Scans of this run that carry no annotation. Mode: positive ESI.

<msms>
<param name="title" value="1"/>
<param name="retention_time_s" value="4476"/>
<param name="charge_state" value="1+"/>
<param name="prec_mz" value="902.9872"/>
<mz>885.836 884.976 867.835 843.686 842.136 605.476 603.594 601.640 590.888 522.627</mz>
<h>0.409 0.193 0.096 0.108 0.081 0.108 1.000 0.136 0.060 0.069</h>
</msms>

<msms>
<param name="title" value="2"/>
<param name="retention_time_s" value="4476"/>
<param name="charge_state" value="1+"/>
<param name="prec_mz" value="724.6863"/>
<mz>629.041 364.254 361.268 266.279 203.175 159.114 129.052 121.099 119.084 95.084</mz>
<h>0.173 0.460 1.000 0.308 0.354 0.184 0.240 0.227 0.314 0.228</h>
</msms>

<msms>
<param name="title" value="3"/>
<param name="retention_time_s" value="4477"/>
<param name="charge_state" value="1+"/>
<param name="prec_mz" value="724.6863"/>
<mz>707.545 706.711 694.373 688.047 681.611 666.115 664.560 551.469 364.334 361.359</mz>
<h>0.432 1.000 0.235 0.139 0.121 0.129 0.120 0.163 0.992 0.238</h>
</msms>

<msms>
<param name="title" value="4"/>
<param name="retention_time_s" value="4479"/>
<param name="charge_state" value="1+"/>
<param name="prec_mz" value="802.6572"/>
<mz>784.987 183.997</mz>
<h>0.055 1.000</h>
</msms>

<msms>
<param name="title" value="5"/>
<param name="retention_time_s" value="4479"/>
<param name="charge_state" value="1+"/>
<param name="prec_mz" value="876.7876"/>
<mz>603.525 577.510 265.249 239.233 184.070 135.115 121.099 109.100 97.100 95.084</mz>
<h>0.475 1.000 0.155 0.062 0.180 0.073 0.058 0.113 0.062 0.118</h>
</msms>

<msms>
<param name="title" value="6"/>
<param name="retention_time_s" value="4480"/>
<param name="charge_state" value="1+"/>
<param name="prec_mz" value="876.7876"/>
<mz>859.843 817.673 605.723 603.689 579.698 577.661 575.619</mz>
<h>0.224 0.059 0.040 0.364 0.078 1.000 0.060</h>
</msms>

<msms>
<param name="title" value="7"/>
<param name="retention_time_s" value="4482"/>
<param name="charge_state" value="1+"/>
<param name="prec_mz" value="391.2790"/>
<mz>373.327 279.045 261.184 166.978 148.937 113.080</mz>
<h>0.067 1.000 0.179 0.175 0.835 0.254</h>
</msms>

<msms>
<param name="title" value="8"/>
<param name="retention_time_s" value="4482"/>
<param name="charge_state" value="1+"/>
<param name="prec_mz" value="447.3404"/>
<mz>430.504 429.362 387.246 307.088 289.076 149.035 141.036 85.108</mz>
<h>0.060 0.173 0.051 0.214 1.000 0.058 0.561 0.101</h>
</msms>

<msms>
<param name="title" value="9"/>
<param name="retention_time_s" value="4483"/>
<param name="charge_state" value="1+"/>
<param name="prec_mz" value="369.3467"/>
<mz>369.346 259.238 243.207 175.145 161.130 149.130 147.115 135.115 109.100 95.084</mz>
<h>1.000 0.060 0.061 0.065 0.155 0.062 0.143 0.114 0.074 0.057</h>
</msms>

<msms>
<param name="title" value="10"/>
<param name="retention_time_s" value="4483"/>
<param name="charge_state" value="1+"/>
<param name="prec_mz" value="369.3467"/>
<mz>287.209 273.235 259.183 257.161 243.177 233.195 203.121 189.092 161.054 147.059</mz>
<h>0.806 0.466 0.683 0.788 1.000 0.666 0.542 0.510 0.591 0.447</h>
</msms>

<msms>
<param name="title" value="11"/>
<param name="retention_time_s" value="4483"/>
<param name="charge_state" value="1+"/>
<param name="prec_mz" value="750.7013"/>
<mz>400.991 399.991 398.992 387.285 361.269 186.075 185.074 184.071 95.084</mz>
<h>0.149 0.047 0.050 0.212 0.086 0.132 0.257 1.000 0.056</h>
</msms>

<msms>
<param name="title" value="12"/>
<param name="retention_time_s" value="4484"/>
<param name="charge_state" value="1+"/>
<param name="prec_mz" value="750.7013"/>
<mz>733.709 732.498 692.114 609.727 390.418 387.292 365.068 364.238 361.298 184.047</mz>
<h>0.152 0.777 0.337 0.339 1.000 0.398 0.138 0.783 0.213 0.346</h>
</msms>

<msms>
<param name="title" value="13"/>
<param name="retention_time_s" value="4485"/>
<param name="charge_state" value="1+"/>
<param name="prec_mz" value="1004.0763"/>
<mz>987.170 986.552 985.887 969.034 951.057 946.043 926.297 892.775 543.724 425.982</mz>
<h>1.000 0.150 0.316 0.414 0.070 0.066 0.054 0.048 0.050 0.060</h>
</msms>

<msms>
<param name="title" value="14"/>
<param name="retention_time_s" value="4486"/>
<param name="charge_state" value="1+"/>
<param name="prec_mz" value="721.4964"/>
<mz>185.074 184.071</mz>
<h>0.095 1.000</h>
</msms>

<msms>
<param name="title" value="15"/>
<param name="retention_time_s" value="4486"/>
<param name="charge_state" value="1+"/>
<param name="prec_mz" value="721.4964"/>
<mz>703.745 702.907 689.542 685.506 661.484 660.821 615.664 533.470 185.032 183.983</mz>
<h>0.250 0.088 0.047 0.068 0.100 0.045 0.047 0.079 0.125 1.000</h>
</msms>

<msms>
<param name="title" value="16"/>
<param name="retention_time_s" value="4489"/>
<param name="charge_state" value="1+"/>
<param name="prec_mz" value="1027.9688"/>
<mz>1027.982 1012.084 1011.029 982.177 968.907 755.753 729.791 675.881 673.654 645.638</mz>
<h>0.863 1.000 0.644 0.148 0.104 0.109 0.272 0.102 0.162 0.102</h>
</msms>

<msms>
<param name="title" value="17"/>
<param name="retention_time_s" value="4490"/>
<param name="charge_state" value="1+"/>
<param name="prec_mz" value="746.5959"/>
<mz>729.551 728.433 605.610 547.386 184.013</mz>
<h>0.067 0.105 0.111 0.075 1.000</h>
</msms>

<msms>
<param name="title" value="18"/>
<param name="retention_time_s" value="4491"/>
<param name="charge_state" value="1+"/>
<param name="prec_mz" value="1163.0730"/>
<mz>1145.410 1144.728 1128.291 1114.290 1105.279 1103.708 1103.079 861.814 826.849 700.726</mz>
<h>1.000 0.702 0.280 0.294 0.289 0.205 0.247 0.349 0.234 0.252</h>
</msms>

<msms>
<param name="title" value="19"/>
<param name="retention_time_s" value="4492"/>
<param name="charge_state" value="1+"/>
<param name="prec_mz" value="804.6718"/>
<mz>787.574 786.660 769.838 768.468 761.733 681.675 591.420 183.993</mz>
<h>0.150 0.083 0.041 0.052 0.057 0.040 0.097 1.000</h>
</msms>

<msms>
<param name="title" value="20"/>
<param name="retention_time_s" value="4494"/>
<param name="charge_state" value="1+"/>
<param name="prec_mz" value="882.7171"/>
<mz>866.565 864.814 627.485 626.651 625.525 616.548 600.613 599.566 592.674 183.999</mz>
<h>0.061 0.096 0.078 0.118 0.116 0.078 0.134 0.229 0.119 1.000</h>
</msms>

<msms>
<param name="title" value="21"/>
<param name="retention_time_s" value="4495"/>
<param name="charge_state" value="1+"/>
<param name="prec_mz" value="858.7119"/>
<mz>841.701 840.710 839.956 826.866 822.301 798.667 746.712 186.048 185.055 183.941</mz>
<h>0.072 0.143 0.070 0.065 0.040 0.048 0.047 0.090 0.189 1.000</h>
</msms>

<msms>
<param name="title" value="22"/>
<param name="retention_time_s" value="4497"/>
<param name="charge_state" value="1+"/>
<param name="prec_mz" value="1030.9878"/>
<mz>1021.577 1014.106 1013.036 1012.366 970.998 969.744 757.777 731.835 730.871 618.637</mz>
<h>0.111 1.000 0.184 0.094 0.123 0.116 0.123 0.114 0.146 0.102</h>
</msms>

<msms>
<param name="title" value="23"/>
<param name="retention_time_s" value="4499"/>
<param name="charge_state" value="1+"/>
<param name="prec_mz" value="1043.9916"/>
<mz>1026.767 1025.895 1002.188 993.869 881.080 877.687 860.751 833.988 623.646 390.276</mz>
<h>0.631 0.529 0.631 0.676 1.000 0.729 0.462 0.633 0.525 0.513</h>
</msms>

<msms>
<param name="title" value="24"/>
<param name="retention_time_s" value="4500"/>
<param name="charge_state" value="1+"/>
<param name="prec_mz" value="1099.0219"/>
<mz>1082.089 1081.009 1063.560 799.811 715.856 687.733 426.011 425.075 390.031 330.948</mz>
<h>0.616 0.292 0.150 0.463 1.000 0.646 0.146 0.144 0.289 0.153</h>
</msms>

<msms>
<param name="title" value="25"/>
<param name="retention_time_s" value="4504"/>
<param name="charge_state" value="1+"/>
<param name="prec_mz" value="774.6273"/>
<mz>756.620 752.980 745.793 740.900 731.595 717.188 714.722 184.030</mz>
<h>0.118 0.076 0.055 0.050 0.101 0.044 0.043 1.000</h>
</msms>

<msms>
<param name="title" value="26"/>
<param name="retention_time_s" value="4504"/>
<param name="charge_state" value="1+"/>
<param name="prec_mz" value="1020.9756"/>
<mz>719.679 663.618 267.264 123.115 109.100 97.100 95.084</mz>
<h>0.375 1.000 0.048 0.055 0.083 0.072 0.111</h>
</msms>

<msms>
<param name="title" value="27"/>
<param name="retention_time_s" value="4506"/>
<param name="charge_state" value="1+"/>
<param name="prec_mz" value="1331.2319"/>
<mz>1315.277 1314.275 1290.845 1258.224 927.082 647.667 631.719 614.637 586.439 365.385</mz>
<h>1.000 0.553 0.151 0.081 0.112 0.079 0.082 0.107 0.178 0.088</h>
</msms>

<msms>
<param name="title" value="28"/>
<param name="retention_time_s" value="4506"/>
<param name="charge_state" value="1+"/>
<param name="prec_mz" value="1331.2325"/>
<mz>1313.971 1312.778 1294.473 1285.470 1280.210 1274.305 1271.168 477.365 360.149 325.267</mz>
<h>1.000 0.167 0.143 0.135 0.123 0.138 0.162 0.134 0.196 0.127</h>
</msms>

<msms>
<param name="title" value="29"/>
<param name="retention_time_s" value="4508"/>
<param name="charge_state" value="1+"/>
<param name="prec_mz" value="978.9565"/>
<mz>961.998 961.339 960.614 942.119 867.079 719.648 705.799 691.852 677.800 574.614</mz>
<h>0.964 0.889 1.000 0.368 0.486 0.719 0.931 0.416 0.533 0.522</h>
</msms>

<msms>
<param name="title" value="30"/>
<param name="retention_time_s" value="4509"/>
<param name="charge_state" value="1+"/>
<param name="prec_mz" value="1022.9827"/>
<mz>721.687 720.684 665.624 664.622 663.618 123.115 111.115 109.100 97.100 95.084</mz>
<h>0.437 0.334 1.000 0.992 0.287 0.096 0.093 0.151 0.108 0.158</h>
</msms>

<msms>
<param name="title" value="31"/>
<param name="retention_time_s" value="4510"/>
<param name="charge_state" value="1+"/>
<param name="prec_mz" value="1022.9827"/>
<mz>721.739 720.744 719.790 665.703 664.730 663.698</mz>
<h>0.214 0.188 0.054 0.843 1.000 0.338</h>
</msms>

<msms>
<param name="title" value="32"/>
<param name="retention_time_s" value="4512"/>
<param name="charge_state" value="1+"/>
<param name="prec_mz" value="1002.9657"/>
<mz>993.057 986.144 985.032 968.208 966.090 957.907 942.920 917.555 703.770 426.107</mz>
<h>0.204 0.996 1.000 0.409 0.167 0.189 0.290 0.166 0.367 0.424</h>
</msms>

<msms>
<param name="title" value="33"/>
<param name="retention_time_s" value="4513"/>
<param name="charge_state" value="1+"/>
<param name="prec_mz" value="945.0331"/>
<mz>928.075 927.166 909.990 885.602 884.654 874.977 826.470 645.586 631.680 606.178</mz>
<h>0.863 1.000 0.187 0.367 0.445 0.204 0.221 0.254 0.185 0.185</h>
</msms>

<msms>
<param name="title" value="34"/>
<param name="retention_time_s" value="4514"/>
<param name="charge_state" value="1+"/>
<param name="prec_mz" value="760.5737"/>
<mz>743.709 742.632 619.697 547.355 505.167 183.979</mz>
<h>0.103 0.077 0.080 0.069 0.050 1.000</h>
</msms>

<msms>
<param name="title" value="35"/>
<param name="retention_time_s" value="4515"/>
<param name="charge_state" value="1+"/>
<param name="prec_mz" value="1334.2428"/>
<mz>1316.743 1315.712 1276.117 1274.993 1272.620 1096.132 1051.125 1028.953 995.015 344.125</mz>
<h>0.872 1.000 0.439 0.719 0.337 0.304 0.349 0.343 0.449 0.308</h>
</msms>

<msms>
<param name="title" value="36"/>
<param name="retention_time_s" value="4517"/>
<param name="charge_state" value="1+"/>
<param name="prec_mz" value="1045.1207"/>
<mz>1029.308 1028.135 1011.495 1010.652 1008.233 993.333 986.561 748.921 698.932 641.340</mz>
<h>1.000 0.387 0.292 0.337 0.103 0.305 0.105 0.103 0.106 0.102</h>
</msms>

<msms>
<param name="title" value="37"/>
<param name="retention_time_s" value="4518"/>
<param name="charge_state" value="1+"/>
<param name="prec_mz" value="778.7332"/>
<mz>654.607 186.076 185.074 184.070</mz>
<h>0.077 0.089 0.232 1.000</h>
</msms>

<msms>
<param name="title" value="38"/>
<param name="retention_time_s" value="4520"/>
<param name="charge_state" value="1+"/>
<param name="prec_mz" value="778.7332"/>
<mz>761.515 760.712 759.530 750.923 744.786 736.811 720.692 654.816 445.326 272.238</mz>
<h>0.538 1.000 0.283 0.405 0.724 0.298 0.636 0.357 0.301 0.335</h>
</msms>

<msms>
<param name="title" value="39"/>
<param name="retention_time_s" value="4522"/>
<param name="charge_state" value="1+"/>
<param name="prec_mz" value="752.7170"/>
<mz>735.488 734.552 709.522 693.955 693.138 611.674 392.297 389.329 364.233 361.386</mz>
<h>1.000 0.502 0.112 0.171 0.069 0.115 0.721 0.133 0.243 0.237</h>
</msms>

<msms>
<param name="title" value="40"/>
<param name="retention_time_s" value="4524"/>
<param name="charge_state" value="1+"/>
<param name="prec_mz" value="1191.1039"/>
<mz>1173.529 1163.241 1154.324 1148.457 1145.251 1133.181 1131.095 1091.570 917.653 889.962</mz>
<h>0.757 0.263 0.391 1.000 0.282 0.252 0.448 0.347 0.527 0.563</h>
</msms>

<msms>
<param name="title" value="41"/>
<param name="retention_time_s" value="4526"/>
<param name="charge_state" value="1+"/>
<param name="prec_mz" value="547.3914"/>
<mz>530.425 529.500 489.325 487.185 435.208 417.371 323.131 305.132</mz>
<h>0.461 0.289 0.067 0.054 0.598 0.056 0.209 1.000</h>
</msms>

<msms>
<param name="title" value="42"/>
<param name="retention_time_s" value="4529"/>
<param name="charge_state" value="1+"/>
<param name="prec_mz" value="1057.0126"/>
<mz>1039.716 1037.366 1022.381 1012.133 1009.070 1007.113 987.042 971.537 894.698 508.429</mz>
<h>0.504 0.294 0.463 1.000 0.507 0.240 0.171 0.313 0.319 0.461</h>
</msms>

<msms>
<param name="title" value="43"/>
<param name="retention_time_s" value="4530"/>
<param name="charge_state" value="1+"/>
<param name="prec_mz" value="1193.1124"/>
<mz>1183.690 1175.366 1174.708 1168.082 1138.088 1135.320 1133.204 1047.216 802.064 696.117</mz>
<h>0.267 0.274 0.581 0.497 0.254 0.247 1.000 0.418 0.256 0.339</h>
</msms>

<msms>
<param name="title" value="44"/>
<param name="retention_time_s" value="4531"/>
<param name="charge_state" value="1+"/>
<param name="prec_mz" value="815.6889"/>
<mz>807.301 798.562 797.759 788.331 784.872 777.422 759.839 183.976</mz>
<h>0.042 0.096 0.505 0.052 0.044 0.062 0.073 1.000</h>
</msms>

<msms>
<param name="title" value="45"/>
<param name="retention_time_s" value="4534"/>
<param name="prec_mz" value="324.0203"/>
<mz>307.117 306.206 305.188 282.148 265.870 264.933 263.963</mz>
<h>0.088 0.319 0.097 0.053 0.046 0.463 1.000</h>
</msms>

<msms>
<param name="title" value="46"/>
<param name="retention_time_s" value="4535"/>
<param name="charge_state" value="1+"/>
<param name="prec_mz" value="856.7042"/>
<mz>183.966</mz>
<h>1.000</h>
</msms>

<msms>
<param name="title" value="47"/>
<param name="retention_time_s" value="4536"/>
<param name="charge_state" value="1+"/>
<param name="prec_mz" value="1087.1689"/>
<mz>1071.137 1070.062 1069.047 1051.060 1041.153 1035.792 1029.371 785.851 688.872 554.653</mz>
<h>0.380 0.886 1.000 0.515 0.398 0.522 0.486 0.468 0.364 0.391</h>
</msms>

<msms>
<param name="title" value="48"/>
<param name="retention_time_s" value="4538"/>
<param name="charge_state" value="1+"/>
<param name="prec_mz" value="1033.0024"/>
<mz>1015.976 1014.692 999.911 994.358 974.769 972.939 970.614 791.711 759.863 651.749</mz>
<h>1.000 0.268 0.195 0.116 0.247 0.172 0.108 0.115 0.169 0.133</h>
</msms>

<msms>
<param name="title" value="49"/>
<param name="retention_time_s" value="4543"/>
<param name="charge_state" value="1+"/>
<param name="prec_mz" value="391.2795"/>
<mz>373.289 279.083 261.073 166.935 148.962 113.061 71.073</mz>
<h>0.041 1.000 0.179 0.155 0.678 0.230 0.060</h>
</msms>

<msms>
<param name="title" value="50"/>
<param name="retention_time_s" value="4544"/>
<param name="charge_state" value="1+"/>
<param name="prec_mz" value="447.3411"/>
<mz>430.285 429.279 387.209 307.161 289.092 149.021 141.105 99.122</mz>
<h>0.042 0.098 0.053 0.252 1.000 0.079 0.536 0.079</h>
</msms>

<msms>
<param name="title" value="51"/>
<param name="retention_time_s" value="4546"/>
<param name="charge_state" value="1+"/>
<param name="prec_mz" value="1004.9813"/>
<mz>988.739 987.716 986.977 985.597 970.164 944.913 874.813 869.299 748.687 600.471</mz>
<h>0.366 1.000 0.626 0.313 0.270 0.472 0.316 0.251 0.196 0.462</h>
</msms>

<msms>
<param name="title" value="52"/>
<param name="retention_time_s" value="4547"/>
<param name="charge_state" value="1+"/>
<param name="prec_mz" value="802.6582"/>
<mz>784.498 742.595 184.025</mz>
<h>0.060 0.041 1.000</h>
</msms>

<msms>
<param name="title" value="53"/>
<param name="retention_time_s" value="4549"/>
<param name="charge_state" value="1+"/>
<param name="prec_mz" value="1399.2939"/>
<mz>1383.414 1382.654 1381.722 1364.880 1359.635 1341.225 1340.214 1336.780 823.863 517.849</mz>
<h>1.000 0.100 0.153 0.103 0.164 0.105 0.104 0.150 0.107 0.104</h>
</msms>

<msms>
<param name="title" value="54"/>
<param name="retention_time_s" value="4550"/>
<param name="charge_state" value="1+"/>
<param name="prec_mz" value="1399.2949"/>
<mz>1382.410 1381.136 1341.405 1340.711 1339.015 1300.409 1104.549 1090.080 721.763 477.564</mz>
<h>1.000 0.197 0.119 0.116 0.117 0.195 0.125 0.133 0.126 0.135</h>
</msms>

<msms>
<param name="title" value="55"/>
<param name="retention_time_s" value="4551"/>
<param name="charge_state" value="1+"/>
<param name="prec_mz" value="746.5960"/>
<mz>729.570 728.575 727.786 605.549 547.360 184.002</mz>
<h>0.086 0.040 0.052 0.303 0.118 1.000</h>
</msms>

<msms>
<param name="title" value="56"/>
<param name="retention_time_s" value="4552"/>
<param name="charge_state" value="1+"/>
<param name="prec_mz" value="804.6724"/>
<mz>786.797 591.352 185.039 183.993</mz>
<h>0.089 0.085 0.041 1.000</h>
</msms>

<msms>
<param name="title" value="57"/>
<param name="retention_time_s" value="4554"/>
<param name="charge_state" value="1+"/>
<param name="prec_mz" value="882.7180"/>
<mz>864.769 851.296 823.713 822.812 770.980 626.763 600.627 599.663 185.103 184.028</mz>
<h>0.143 0.087 0.102 0.077 0.056 0.063 0.081 0.116 0.064 1.000</h>
</msms>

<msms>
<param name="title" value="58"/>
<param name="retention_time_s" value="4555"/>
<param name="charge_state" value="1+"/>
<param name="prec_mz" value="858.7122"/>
<mz>841.643 840.725 840.107 717.724 186.042 185.093 183.959</mz>
<h>0.182 0.113 0.040 0.079 0.081 0.204 1.000</h>
</msms>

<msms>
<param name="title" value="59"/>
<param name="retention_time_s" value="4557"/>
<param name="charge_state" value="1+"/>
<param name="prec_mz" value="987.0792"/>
<mz>970.022 968.969 942.264 926.841 713.821 687.733 659.849 603.668 601.622 575.644</mz>
<h>1.000 0.153 0.091 0.077 0.077 0.656 0.092 0.244 0.145 0.140</h>
</msms>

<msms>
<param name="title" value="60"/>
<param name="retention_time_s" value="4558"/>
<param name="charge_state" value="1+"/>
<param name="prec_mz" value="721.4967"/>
<mz>712.620 704.574 703.853 703.200 677.406 662.713 661.489 659.415 185.076 184.007</mz>
<h>0.079 0.070 0.132 0.218 0.085 0.061 0.127 0.071 0.112 1.000</h>
</msms>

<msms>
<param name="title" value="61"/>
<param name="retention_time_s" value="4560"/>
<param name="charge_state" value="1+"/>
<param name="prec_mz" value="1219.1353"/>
<mz>1205.425 1202.244 1201.281 1186.519 1177.482 1173.165 1170.718 1159.102 1131.998 917.973</mz>
<h>0.286 0.257 0.231 0.141 0.141 0.215 0.139 0.167 0.205 1.000</h>
</msms>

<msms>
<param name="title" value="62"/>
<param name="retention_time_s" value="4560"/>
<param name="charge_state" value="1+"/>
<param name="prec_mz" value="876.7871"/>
<mz>603.525 577.510 575.497 265.249 184.071 135.115 121.100 109.100 97.100 95.084</mz>
<h>0.423 1.000 0.067 0.159 0.379 0.066 0.059 0.081 0.075 0.115</h>
</msms>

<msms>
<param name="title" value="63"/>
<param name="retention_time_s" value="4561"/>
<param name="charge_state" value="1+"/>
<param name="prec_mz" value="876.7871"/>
<mz>859.839 858.728 817.630 605.752 603.586 578.508 577.523 575.626</mz>
<h>0.184 0.116 0.185 0.041 0.317 0.043 1.000 0.069</h>
</msms>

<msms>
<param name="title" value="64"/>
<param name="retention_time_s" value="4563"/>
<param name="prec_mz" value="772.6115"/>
<mz>755.641 754.714 742.920 729.579 712.556 649.689 620.160 504.447 185.089 184.027</mz>
<h>0.169 0.349 0.055 0.045 0.095 0.061 0.043 0.057 0.046 1.000</h>
</msms>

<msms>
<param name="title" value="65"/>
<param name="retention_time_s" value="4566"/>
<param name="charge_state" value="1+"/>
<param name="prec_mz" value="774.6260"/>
<mz>757.810 756.657 184.031</mz>
<h>0.044 0.043 1.000</h>
</msms>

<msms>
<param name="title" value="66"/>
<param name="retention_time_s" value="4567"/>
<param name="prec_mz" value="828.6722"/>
<mz>811.550 810.805 769.949 687.711 488.685 183.969</mz>
<h>0.083 0.151 0.041 0.053 0.050 1.000</h>
</msms>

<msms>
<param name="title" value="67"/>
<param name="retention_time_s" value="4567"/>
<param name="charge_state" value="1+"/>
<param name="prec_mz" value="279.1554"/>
<mz>261.214 261.160 219.038 205.969 201.044 149.021 123.115 121.099 109.100 95.084</mz>
<h>0.197 0.191 0.221 0.207 0.359 1.000 0.195 0.189 0.160 0.294</h>
</msms>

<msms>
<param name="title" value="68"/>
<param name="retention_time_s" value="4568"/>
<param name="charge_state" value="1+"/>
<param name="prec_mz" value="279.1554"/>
<mz>262.171 261.282 236.944 233.243 218.984 205.163 191.155 166.959 149.028 123.119</mz>
<h>0.202 0.950 0.244 0.250 0.121 1.000 0.091 0.177 0.116 0.115</h>
</msms>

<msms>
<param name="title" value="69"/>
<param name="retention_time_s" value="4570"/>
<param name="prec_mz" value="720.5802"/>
<mz>711.235 703.546 702.471 684.593 594.526 579.540 184.002</mz>
<h>0.048 0.080 0.158 0.043 0.056 0.045 1.000</h>
</msms>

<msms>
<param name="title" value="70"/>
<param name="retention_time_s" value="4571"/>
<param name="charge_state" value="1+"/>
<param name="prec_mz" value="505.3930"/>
<mz>489.359 488.403 487.487 473.427 469.321 459.118 447.302 446.229 445.151 427.731</mz>
<h>0.072 0.443 1.000 0.058 0.067 0.059 0.314 0.111 0.284 0.064</h>
</msms>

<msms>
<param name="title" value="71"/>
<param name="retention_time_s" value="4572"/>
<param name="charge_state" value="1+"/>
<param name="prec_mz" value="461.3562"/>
<mz>452.510 444.381 443.398 403.052 401.337 307.200 303.225 289.245 155.176 141.116</mz>
<h>0.318 0.471 1.000 0.521 0.562 0.222 0.378 0.393 0.315 0.235</h>
</msms>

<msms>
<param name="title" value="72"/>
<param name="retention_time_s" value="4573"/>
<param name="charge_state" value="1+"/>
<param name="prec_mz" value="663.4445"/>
<mz>607.381 551.320 495.258 439.197</mz>
<h>0.183 0.733 1.000 0.125</h>
</msms>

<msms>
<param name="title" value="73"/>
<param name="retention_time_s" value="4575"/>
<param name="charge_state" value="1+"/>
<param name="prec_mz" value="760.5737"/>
<mz>743.726 742.624 619.673 547.324 281.087 184.000</mz>
<h>0.092 0.068 0.083 0.073 0.054 1.000</h>
</msms>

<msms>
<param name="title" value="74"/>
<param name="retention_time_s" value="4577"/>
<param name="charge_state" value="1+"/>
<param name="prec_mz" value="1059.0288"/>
<mz>1050.774 1040.951 1033.989 1028.728 1024.277 1022.529 1017.549 1014.876 849.926 846.557</mz>
<h>0.476 1.000 0.555 0.585 0.438 0.651 0.456 0.483 0.427 0.546</h>
</msms>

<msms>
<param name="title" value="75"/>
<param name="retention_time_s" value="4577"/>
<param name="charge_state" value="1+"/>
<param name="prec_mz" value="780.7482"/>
<mz>719.884 674.127 591.395 435.914 413.771 403.747 281.927 213.812 184.070 146.979</mz>
<h>0.284 0.295 0.276 0.332 0.331 0.278 0.348 0.278 1.000 0.442</h>
</msms>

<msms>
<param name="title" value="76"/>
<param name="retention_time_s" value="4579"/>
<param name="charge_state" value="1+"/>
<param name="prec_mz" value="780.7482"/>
<mz>763.582 762.635 744.473 721.569 720.578 719.527 717.417 698.000 639.701 446.281</mz>
<h>1.000 0.938 0.200 0.786 0.451 0.202 0.182 0.267 0.197 0.204</h>
</msms>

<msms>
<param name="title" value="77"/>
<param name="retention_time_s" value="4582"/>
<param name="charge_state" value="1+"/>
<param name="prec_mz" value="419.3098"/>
<mz>419.315 401.238 361.164 360.828 222.132 149.021 135.078 117.068 109.100 95.084</mz>
<h>0.238 0.065 0.063 0.086 0.059 1.000 0.273 0.107 0.072 0.056</h>
</msms>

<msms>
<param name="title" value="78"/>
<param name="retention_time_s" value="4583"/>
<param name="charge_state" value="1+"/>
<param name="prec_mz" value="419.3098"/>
<mz>402.282 401.311 377.284 361.200 359.209 293.214 275.076 149.020 127.114</mz>
<h>0.095 0.303 0.055 0.096 0.069 0.284 1.000 0.097 0.379</h>
</msms>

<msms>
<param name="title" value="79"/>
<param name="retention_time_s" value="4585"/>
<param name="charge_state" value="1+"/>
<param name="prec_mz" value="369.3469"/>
<mz>369.346 327.073 215.176 175.146 161.130 149.130 147.115 135.115 109.100 95.084</mz>
<h>1.000 0.333 0.084 0.092 0.214 0.086 0.211 0.164 0.122 0.096</h>
</msms>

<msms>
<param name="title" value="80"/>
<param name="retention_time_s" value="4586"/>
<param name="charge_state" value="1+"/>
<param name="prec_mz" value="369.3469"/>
<mz>351.369 327.188 287.264 257.223 243.276 233.269 229.281 203.148 189.124 161.115</mz>
<h>1.000 0.580 0.514 0.384 0.798 0.283 0.278 0.324 0.453 0.422</h>
</msms>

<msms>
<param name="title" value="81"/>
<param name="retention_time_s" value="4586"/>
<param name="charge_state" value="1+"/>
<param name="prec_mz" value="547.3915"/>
<mz>305.133 263.014 193.010 133.084 109.099</mz>
<h>1.000 0.147 0.420 0.064 0.042</h>
</msms>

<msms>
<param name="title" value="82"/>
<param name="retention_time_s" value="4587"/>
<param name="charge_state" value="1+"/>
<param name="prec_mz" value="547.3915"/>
<mz>530.412 529.582 489.219 487.086 435.204 417.387 323.123 305.131</mz>
<h>0.396 0.191 0.076 0.085 0.649 0.049 0.219 1.000</h>
</msms>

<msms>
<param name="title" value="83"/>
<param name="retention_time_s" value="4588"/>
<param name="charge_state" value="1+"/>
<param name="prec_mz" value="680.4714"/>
<mz>671.626 663.443 662.495 645.347 624.464 622.088 620.499 608.568 604.772 603.446</mz>
<h>0.214 1.000 0.946 0.163 0.728 0.222 0.129 0.140 0.130 0.127</h>
</msms>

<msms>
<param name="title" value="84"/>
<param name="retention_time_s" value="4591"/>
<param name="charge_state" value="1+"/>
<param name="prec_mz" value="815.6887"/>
<mz>807.374 798.802 797.647 765.352 757.289 756.431 755.684 749.655 731.949 184.086</mz>
<h>0.045 0.179 0.341 0.041 0.041 0.040 0.074 0.049 0.065 1.000</h>
</msms>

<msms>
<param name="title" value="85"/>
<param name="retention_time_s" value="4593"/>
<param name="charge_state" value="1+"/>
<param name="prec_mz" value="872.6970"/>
<mz>856.810 855.674 854.558 814.620 599.539 575.542 551.477 492.513 184.940 183.991</mz>
<h>0.062 0.630 0.268 0.081 0.098 0.119 0.062 0.064 0.089 1.000</h>
</msms>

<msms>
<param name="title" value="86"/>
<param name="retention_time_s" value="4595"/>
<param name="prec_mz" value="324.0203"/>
<mz>307.261 306.303 268.068 266.166 264.950 263.908</mz>
<h>0.071 0.187 0.043 0.050 0.391 1.000</h>
</msms>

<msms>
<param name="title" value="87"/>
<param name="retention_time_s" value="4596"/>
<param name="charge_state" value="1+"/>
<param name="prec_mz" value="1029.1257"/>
<mz>1011.951 1010.769 993.248 968.794 943.854 844.049 453.165 426.020 389.987 389.125</mz>
<h>1.000 0.317 0.119 0.120 0.099 0.083 0.085 0.109 0.219 0.082</h>
</msms>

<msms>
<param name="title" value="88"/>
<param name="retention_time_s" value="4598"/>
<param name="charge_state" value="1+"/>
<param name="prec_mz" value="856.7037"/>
<mz>183.965</mz>
<h>1.000</h>
</msms>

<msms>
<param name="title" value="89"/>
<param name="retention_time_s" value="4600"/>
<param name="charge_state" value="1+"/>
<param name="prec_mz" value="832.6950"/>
<mz>815.559 814.429 807.005 803.287 788.550 774.484 355.149 186.000 185.038 183.956</mz>
<h>0.198 0.171 0.056 0.057 0.083 0.063 0.261 0.152 0.198 1.000</h>
</msms>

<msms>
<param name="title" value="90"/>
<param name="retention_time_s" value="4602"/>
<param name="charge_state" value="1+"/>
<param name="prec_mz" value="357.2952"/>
<mz>339.226 332.994 332.932 314.923 287.002 263.018 207.967 115.037 106.877 95.084</mz>
<h>0.096 0.053 0.143 0.119 0.155 0.061 0.101 1.000 0.053 0.055</h>
</msms>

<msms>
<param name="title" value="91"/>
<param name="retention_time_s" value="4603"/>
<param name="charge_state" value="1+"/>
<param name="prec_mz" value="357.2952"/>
<mz>340.253 339.232 321.306 297.025 283.247 265.292 245.236 227.251 133.038 115.051</mz>
<h>0.168 0.445 0.098 0.183 0.116 0.107 1.000 0.122 0.191 0.322</h>
</msms>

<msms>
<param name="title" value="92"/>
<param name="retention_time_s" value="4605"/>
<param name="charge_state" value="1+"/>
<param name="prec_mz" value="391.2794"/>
<mz>373.259 279.109 260.944 166.951 148.953 113.060 71.063</mz>
<h>0.094 1.000 0.201 0.149 0.724 0.268 0.071</h>
</msms>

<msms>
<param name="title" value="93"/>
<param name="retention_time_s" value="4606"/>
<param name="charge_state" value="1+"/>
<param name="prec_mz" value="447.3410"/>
<mz>429.302 387.290 307.176 289.058 148.969 141.087 99.127</mz>
<h>0.117 0.043 0.349 1.000 0.044 0.665 0.107</h>
</msms>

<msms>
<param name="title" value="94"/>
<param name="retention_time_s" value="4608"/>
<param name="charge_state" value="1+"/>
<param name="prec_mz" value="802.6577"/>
<mz>785.657 784.709 759.623 745.241 184.010</mz>
<h>0.045 0.119 0.062 0.041 1.000</h>
</msms>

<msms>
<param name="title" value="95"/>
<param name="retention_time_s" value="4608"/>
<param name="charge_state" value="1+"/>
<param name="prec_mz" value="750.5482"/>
<mz>400.992 399.991 398.990 387.283 361.268 186.074 185.074 184.070</mz>
<h>0.143 0.069 0.077 0.076 0.052 0.065 0.190 1.000</h>
</msms>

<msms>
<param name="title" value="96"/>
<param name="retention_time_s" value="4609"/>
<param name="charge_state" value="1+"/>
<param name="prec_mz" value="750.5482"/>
<mz>733.573 732.622 692.041 690.194 609.564 390.296 387.334 364.291 361.307 183.994</mz>
<h>0.409 0.636 0.631 0.271 0.339 1.000 0.426 0.632 0.366 0.765</h>
</msms>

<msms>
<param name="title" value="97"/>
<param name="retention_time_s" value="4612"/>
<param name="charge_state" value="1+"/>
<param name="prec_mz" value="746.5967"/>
<mz>729.508 728.566 605.578 547.398 183.975</mz>
<h>0.058 0.056 0.337 0.067 1.000</h>
</msms>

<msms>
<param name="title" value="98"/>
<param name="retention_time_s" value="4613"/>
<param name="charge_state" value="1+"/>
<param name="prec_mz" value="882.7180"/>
<mz>865.594 864.629 863.977 823.719 770.709 697.300 616.536 600.536 599.537 183.966</mz>
<h>0.103 0.135 0.069 0.074 0.107 0.078 0.129 0.210 0.149 1.000</h>
</msms>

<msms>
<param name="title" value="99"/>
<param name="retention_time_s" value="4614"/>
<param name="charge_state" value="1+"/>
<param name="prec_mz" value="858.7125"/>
<mz>841.615 840.844 823.075 800.680 746.627 717.914 186.046 185.037 184.066</mz>
<h>0.172 0.189 0.041 0.049 0.043 0.057 0.075 0.180 1.000</h>
</msms>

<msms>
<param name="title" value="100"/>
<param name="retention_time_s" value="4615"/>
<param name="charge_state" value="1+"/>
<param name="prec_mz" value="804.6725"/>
<mz>788.970 786.733 186.088 185.087 184.026</mz>
<h>0.042 0.101 0.051 0.046 1.000</h>
</msms>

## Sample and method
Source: Homo sapiens
Mass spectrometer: LTQ Orbitrap Velos
Study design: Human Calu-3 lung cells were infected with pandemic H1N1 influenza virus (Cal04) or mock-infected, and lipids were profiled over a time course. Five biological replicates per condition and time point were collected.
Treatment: pandemic H1N1 influenza virus (Cal04)
Strain: Calu-3
Method: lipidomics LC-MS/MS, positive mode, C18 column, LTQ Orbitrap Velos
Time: 48 h
Material: cultured lung cells, lipid extract
Extract: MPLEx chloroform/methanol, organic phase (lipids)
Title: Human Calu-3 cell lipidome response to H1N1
